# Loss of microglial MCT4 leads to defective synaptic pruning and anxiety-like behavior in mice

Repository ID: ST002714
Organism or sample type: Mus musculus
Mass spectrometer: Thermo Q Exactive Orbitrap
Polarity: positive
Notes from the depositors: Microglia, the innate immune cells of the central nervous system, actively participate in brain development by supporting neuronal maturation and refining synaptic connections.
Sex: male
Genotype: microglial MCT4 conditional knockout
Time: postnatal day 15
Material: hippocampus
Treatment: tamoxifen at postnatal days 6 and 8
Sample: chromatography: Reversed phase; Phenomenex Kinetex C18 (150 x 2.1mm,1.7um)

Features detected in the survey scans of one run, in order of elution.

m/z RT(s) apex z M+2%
228.008 118 9.5e3 - -
214.180 118 4.4e4 - -
99.081 118 2.7e4 - -
388.227 118 5.0e5 1 -
109.023 118 2.5e5 - -
783.069 119 9.7e3 - -
766.573 119 6.8e3 - -
132.003 119 6.4e3 - -
331.217 119 9.2e3 - -
313.237 119 7.2e3 - -
152.047 120 3.4e3 - -
84.057 120 1.5e5 - -
246.152 120 1.2e5 1 -
404.222 120 3.7e4 1 -
85.067 120 1.8e4 - -
634.408 120 3.5e3 - -
92.732 120 3.4e3 - -
163.076 120 7.2e4 - -
261.110 120 5.6e4 - -
239.128 120 4.5e4 - -
89.617 120 1.8e4 - -
136.022 120 1.1e4 - -
226.952 120 8.0e3 - -
782.644 120 7.3e3 - -
782.628 120 7.1e3 - -
859.604 120 6.7e3 - -
81.729 120 6.1e3 - -
87.173 120 4.2e3 - -
720.590 120 3.9e3 - -
785.532 120 3.7e3 - -
87.510 120 3.6e3 - -
242.926 121 9.1e3 - -
323.222 121 6.7e3 - -
566.345 121 4.1e3 - -
84.064 121 5.9e5 - -
110.522 121 7.5e4 - -
228.196 121 7.2e4 - -
398.327 121 4.0e4 1 -
325.238 121 2.8e4 - -
308.230 121 1.2e4 - -
